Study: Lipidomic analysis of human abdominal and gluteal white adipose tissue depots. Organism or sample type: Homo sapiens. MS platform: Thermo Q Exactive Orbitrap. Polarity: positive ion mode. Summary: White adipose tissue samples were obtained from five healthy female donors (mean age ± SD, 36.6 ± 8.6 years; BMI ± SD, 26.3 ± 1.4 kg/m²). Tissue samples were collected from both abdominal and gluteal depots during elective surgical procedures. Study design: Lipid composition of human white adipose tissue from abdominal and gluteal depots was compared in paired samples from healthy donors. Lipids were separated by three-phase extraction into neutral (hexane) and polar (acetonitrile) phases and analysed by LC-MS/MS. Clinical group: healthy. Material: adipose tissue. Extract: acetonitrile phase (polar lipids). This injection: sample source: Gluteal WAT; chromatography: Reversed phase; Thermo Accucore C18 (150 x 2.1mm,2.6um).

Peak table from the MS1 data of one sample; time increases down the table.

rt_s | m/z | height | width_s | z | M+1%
411 | 478.3904 | 4.7e5 | 56 | 1 | 36
411 | 471.2884 | 1.9e5 | 35 | - | -
411 | 798.5659 | 1.6e5 | 53 | 1 | 61
411 | 358.8547 | 1.3e5 | 363 | - | -
411 | 495.8909 | 1.2e5 | 40 | 2 | 67
411 | 409.3114 | 1.2e5 | 11 | - | -
411 | 422.8826 | 1.0e5 | 266 | - | -
411 | 556.4222 | 6.5e4 | 29 | - | -
411 | 399.3479 | 6.3e4 | 48 | - | -
411 | 391.8300 | 5.5e4 | 125 | - | -
411 | 507.3682 | 5.2e4 | 24 | - | -
411 | 415.1067 | 4.4e4 | 19 | - | -
414 | 508.4586 | 4.9e5 | 16 | 1 | 35
414 | 565.4058 | 2.0e5 | 13 | - | -
414 | 389.2549 | 1.2e5 | 312 | - | -
414 | 624.8486 | 1.1e5 | 277 | - | -
414 | 651.8678 | 8.0e4 | 202 | - | -
414 | 490.8706 | 7.4e4 | 197 | - | -
414 | 475.3108 | 5.6e4 | 67 | - | -
414 | 465.3201 | 5.4e4 | 19 | - | -
414 | 376.2705 | 5.3e4 | 112 | - | -
416 | 572.8478 | 9.2e4 | 295 | - | -
416 | 514.8772 | 6.4e4 | 162 | - | -
419 | 502.4114 | 1.6e5 | 51 | 1 | 34
419 | 517.9038 | 1.6e5 | 58 | 2 | 81
419 | 460.3646 | 1.1e5 | 170 | - | -
419 | 293.1746 | 6.9e4 | 101 | - | -
419 | 426.3951 | 5.8e4 | 16 | - | -
419 | 282.2799 | 5.4e4 | 19 | - | -
419 | 370.2957 | 5.2e4 | 69 | - | -
422 | 327.2536 | 5.2e5 | 43 | 1 | 22
422 | 758.5711 | 1.3e5 | 29 | 1 | 51
422 | 317.8861 | 1.1e5 | 344 | - | -
422 | 485.3618 | 9.2e4 | 27 | - | -
422 | 521.8506 | 8.4e4 | 168 | - | -
422 | 430.8547 | 4.8e4 | 45 | - | -
424 | 362.9270 | 5.2e5 | 290 | - | -
424 | 464.4323 | 4.0e5 | 16 | 1 | 29
424 | 647.5136 | 3.7e5 | 13 | 1 | 37
424 | 420.8859 | 3.0e5 | 263 | - | -
424 | 326.3425 | 2.6e5 | 53 | - | -
424 | 352.8982 | 2.4e5 | 282 | - | -
424 | 266.1733 | 2.3e5 | 48 | - | -
424 | 488.8737 | 2.2e5 | 255 | - | -
424 | 436.8716 | 2.0e5 | 311 | - | -
424 | 379.9174 | 1.9e5 | 311 | - | -
424 | 437.8761 | 1.8e5 | 250 | - | -
424 | 556.8613 | 1.5e5 | 258 | - | -
424 | 971.7535 | 1.5e5 | 24 | 1 | 61
424 | 756.5555 | 1.4e5 | 13 | - | -
424 | 505.8647 | 1.2e5 | 269 | - | -
424 | 385.8737 | 1.1e5 | 365 | - | -
424 | 453.8621 | 8.8e4 | 344 | - | -
424 | 964.7832 | 8.2e4 | 16 | - | -
424 | 969.7388 | 8.2e4 | 16 | - | -
424 | 683.3681 | 7.7e4 | 64 | - | -
424 | 289.2744 | 6.7e4 | 138 | - | -
424 | 824.5811 | 6.3e4 | 24 | - | -
424 | 443.8332 | 6.0e4 | 141 | - | -
424 | 301.2937 | 5.8e4 | 130 | - | -
424 | 432.3331 | 5.7e4 | 72 | - | -
424 | 396.9078 | 5.4e4 | 72 | - | -
424 | 342.8694 | 4.9e4 | 66 | - | -
424 | 372.1669 | 4.3e4 | 27 | - | -
427 | 612.1651 | 4.8e5 | 16 | 1 | 49
427 | 479.3512 | 3.1e5 | 8 | - | -
427 | 447.9050 | 2.6e5 | 277 | - | -
427 | 515.8930 | 1.8e5 | 269 | - | -
427 | 530.4428 | 1.3e5 | 48 | - | -
427 | 369.8885 | 1.1e5 | 306 | - | -
427 | 659.2888 | 1.0e5 | 43 | - | -
427 | 494.8305 | 9.4e4 | 314 | - | -
427 | 365.2784 | 7.9e4 | 56 | - | -
427 | 294.2412 | 7.3e4 | 43 | - | -
427 | 257.1001 | 5.9e4 | 85 | - | -
427 | 360.8513 | 4.8e4 | 24 | - | -
427 | 563.8230 | 4.5e4 | 32 | - | -
430 | 371.1021 | 2.5e5 | 24 | - | -
430 | 368.8835 | 2.3e5 | 349 | - | -
430 | 355.0706 | 2.1e5 | 13 | - | -
430 | 504.8604 | 1.3e5 | 269 | - | -
430 | 426.8425 | 1.1e5 | 282 | - | -
430 | 445.1215 | 1.0e5 | 21 | - | -
430 | 400.4159 | 9.8e4 | 32 | - | -
430 | 464.8958 | 6.4e4 | 218 | - | -
430 | 260.1579 | 6.2e4 | 85 | - | -
430 | 589.8385 | 6.0e4 | 112 | - | -
430 | 378.9013 | 5.9e4 | 197 | - | -
430 | 558.8583 | 5.4e4 | 93 | - | -
430 | 630.8063 | 5.3e4 | 64 | - | -
430 | 579.8089 | 5.1e4 | 40 | - | -
432 | 498.9025 | 3.3e5 | 269 | - | -
432 | 647.4240 | 3.1e5 | 11 | - | -
432 | 804.2653 | 2.5e5 | 11 | - | -
432 | 710.4920 | 1.2e5 | 11 | - | -
432 | 580.2298 | 9.0e4 | 19 | - | -
432 | 784.5868 | 8.7e4 | 29 | - | -
432 | 562.8188 | 7.0e4 | 146 | - | -
432 | 375.8449 | 6.4e4 | 128 | - | -
432 | 511.8206 | 6.2e4 | 59 | - | -
432 | 265.2168 | 5.9e4 | 165 | - | -
432 | 786.6016 | 5.4e4 | 21 | - | -
432 | 480.8418 | 4.9e4 | 69 | - | -
435 | 697.4779 | 3.0e5 | 11 | - | -
435 | 349.2872 | 2.7e5 | 11 | - | -
435 | 641.8391 | 7.9e4 | 197 | - | -
435 | 507.1391 | 5.9e4 | 194 | - | -
435 | 368.2206 | 5.9e4 | 29 | - | -
435 | 495.8350 | 4.7e4 | 69 | - | -
438 | 420.4058 | 3.1e5 | 32 | 1 | 29
438 | 403.3791 | 1.2e5 | 27 | - | -
440 | 340.3580 | 1.2e5 | 329 | - | -
440 | 395.2891 | 6.4e4 | 128 | - | -
440 | 505.8928 | 5.4e4 | 48 | - | -
443 | 776.5802 | 1.4e5 | 21 | - | -
446 | 915.6709 | 7.5e4 | 13 | - | -
446 | 356.3894 | 4.9e4 | 61 | - | -
446 | 281.2118 | 4.3e4 | 16 | - | -
448 | 583.3786 | 3.4e5 | 298 | - | -
448 | 859.6083 | 7.3e4 | 29 | - | -
448 | 454.8667 | 4.5e4 | 13 | - | -
448 | 557.4454 | 4.0e4 | 13 | - | -
451 | 426.3225 | 1.9e5 | 19 | 2 | 45
451 | 851.6378 | 1.3e5 | 13 | - | -
451 | 359.3529 | 1.2e5 | 35 | - | -
451 | 376.3794 | 1.1e5 | 40 | - | -
451 | 626.5377 | 4.5e4 | 51 | - | -
451 | 601.5246 | 3.9e4 | 37 | - | -
454 | 435.3272 | 1.7e5 | 11 | - | -
456 | 546.8328 | 6.9e4 | 109 | - | -
456 | 482.8562 | 4.9e4 | 32 | - | -
459 | 448.3921 | 5.1e5 | 11 | - | -
459 | 449.3566 | 2.1e5 | 40 | - | -
459 | 752.5245 | 1.8e5 | 13 | - | -
459 | 427.3794 | 1.6e5 | 27 | - | -
459 | 431.3530 | 1.4e5 | 11 | - | -
459 | 472.4378 | 1.1e5 | 27 | - | -
459 | 828.5553 | 9.5e4 | 11 | - | -
459 | 709.8265 | 6.3e4 | 85 | - | -
459 | 399.3479 | 4.4e4 | 19 | - | -
459 | 287.1491 | 4.2e4 | 27 | - | -
462 | 778.5399 | 3.4e5 | 19 | 1 | 54
462 | 661.5296 | 2.9e5 | 16 | 1 | 37
462 | 470.4216 | 1.1e5 | 109 | - | -
462 | 556.3656 | 9.9e4 | 24 | - | -
462 | 444.4061 | 9.7e4 | 29 | - | -
462 | 561.3204 | 6.8e4 | 19 | - | -
462 | 587.3364 | 6.0e4 | 19 | - | -
462 | 719.8556 | 5.5e4 | 93 | - | -
462 | 520.3340 | 5.2e4 | 75 | - | -
464 | 506.4220 | 2.6e5 | 40 | 1 | 34
464 | 425.3639 | 1.8e5 | 59 | 1 | 30
464 | 307.1907 | 8.2e4 | 117 | - | -
464 | 354.8952 | 7.5e4 | 197 | - | -
464 | 640.8355 | 6.2e4 | 186 | - | -
467 | 801.5855 | 1.0e5 | 19 | - | -
467 | 567.9125 | 4.7e4 | 16 | - | -
467 | 292.8641 | 4.5e4 | 45 | - | -
470 | 461.3638 | 4.5e5 | 37 | - | -
470 | 628.8607 | 3.8e4 | 40 | - | -
472 | 414.4316 | 2.5e5 | 35 | 1 | 30
472 | 499.3209 | 1.4e5 | 32 | 1 | 34
472 | 790.5606 | 1.2e5 | 13 | - | -
472 | 756.5482 | 7.1e4 | 16 | - | -
475 | 374.5794 | 4.5e4 | 13 | - | -
478 | 802.5964 | 1.1e5 | 43 | 1 | 51
478 | 687.5450 | 9.8e4 | 24 | - | -
478 | 352.3581 | 9.1e4 | 37 | - | -
478 | 770.8527 | 5.1e4 | 75 | - | -
478 | 255.1961 | 4.4e4 | 48 | - | -
478 | 579.8095 | 4.4e4 | 19 | - | -
480 | 270.9782 | 1.0e5 | 298 | - | -
480 | 284.9108 | 4.6e4 | 24 | - | -
480 | 373.9007 | 4.4e4 | 16 | - | -
483 | 808.5142 | 3.8e5 | 11 | 1 | 55
483 | 317.1155 | 7.1e4 | 128 | - | -
483 | 526.3624 | 5.9e4 | 130 | - | -
483 | 516.3922 | 5.7e4 | 59 | - | -
483 | 513.3894 | 5.4e4 | 13 | - | -
483 | 666.4537 | 5.1e4 | 16 | - | -
483 | 576.3715 | 3.9e4 | 29 | - | -
486 | 854.5708 | 3.4e5 | 13 | 1 | 58
486 | 870.6022 | 1.4e5 | 13 | - | -
486 | 270.3160 | 5.1e4 | 24 | - | -
488 | 804.5553 | 4.7e5 | 32 | 1 | 50
488 | 545.3826 | 1.1e5 | 21 | - | -
488 | 568.4589 | 7.9e4 | 16 | - | -
488 | 408.9200 | 5.8e4 | 120 | - | -
491 | 355.2847 | 5.5e5 | 24 | 1 | 23
491 | 625.5204 | 5.5e5 | 11 | 1 | 39
491 | 881.5162 | 4.8e5 | 11 | 1 | 45
491 | 599.5048 | 4.5e5 | 11 | - | -
491 | 885.5502 | 4.4e5 | 11 | 1 | 57
491 | 859.5344 | 3.6e5 | 11 | - | -
491 | 929.5143 | 3.4e5 | 11 | 1 | 52
491 | 530.4425 | 3.0e5 | 16 | - | -
491 | 903.5043 | 2.0e5 | 11 | - | -
491 | 355.0704 | 1.8e5 | 16 | - | -
491 | 751.4151 | 6.2e4 | 21 | - | -
491 | 363.3112 | 5.2e4 | 61 | - | -
